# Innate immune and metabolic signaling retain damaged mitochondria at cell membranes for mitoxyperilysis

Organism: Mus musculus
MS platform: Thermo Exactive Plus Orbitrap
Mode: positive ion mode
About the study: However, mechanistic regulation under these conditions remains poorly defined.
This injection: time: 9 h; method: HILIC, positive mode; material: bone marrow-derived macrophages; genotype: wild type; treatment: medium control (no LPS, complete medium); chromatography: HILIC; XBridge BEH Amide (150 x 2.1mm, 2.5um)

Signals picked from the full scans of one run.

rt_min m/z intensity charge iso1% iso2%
2.78 192.124 2.1e5 - - -
2.78 217.119 2.0e5 - - -
2.78 145.985 1.8e5 - - -
2.81 124.050 1.1e6 - - -
2.85 82.033 2.2e5 - - -
2.89 166.097 1.3e6 - - -
2.89 74.080 9.3e5 - - -
2.89 147.079 3.1e5 - - -
2.89 126.111 2.5e5 - - -
2.89 182.092 2.4e5 - - -
2.93 141.102 2.1e5 - - -
2.93 172.152 2.1e5 - - -
2.97 135.066 1.9e5 - - -
3.00 71.068 1.8e6 - - -
3.00 125.115 2.6e5 - - -
3.04 74.104 2.4e5 - - -
3.04 180.149 2.4e5 - - -
3.08 74.080 9.4e5 - - -
3.08 130.159 2.7e5 - - -
3.12 424.211 8.8e5 1 45 -
3.12 397.138 8.4e5 1 27 -
3.12 425.170 7.2e5 1 24 -
3.12 421.211 6.8e5 - - -
3.12 386.159 6.5e5 - - -
3.12 211.180 4.1e5 - - -
3.12 121.028 3.9e5 - - -
3.12 137.132 1.9e5 - - -
3.15 251.070 2.4e6 1 15 -
3.15 124.112 2.1e6 - - -
3.15 367.164 1.8e6 1 21 -
3.15 147.080 1.2e6 - - -
3.15 195.185 1.0e6 - - -
3.15 74.113 1.0e6 - - -
3.15 347.067 7.9e5 - - -
3.15 639.197 7.2e5 1 43 -
3.15 137.107 7.1e5 - - -
3.15 358.127 5.8e5 - - -
3.15 127.123 5.7e5 - - -
3.15 465.237 2.9e5 - - -
3.15 128.082 2.9e5 - - -
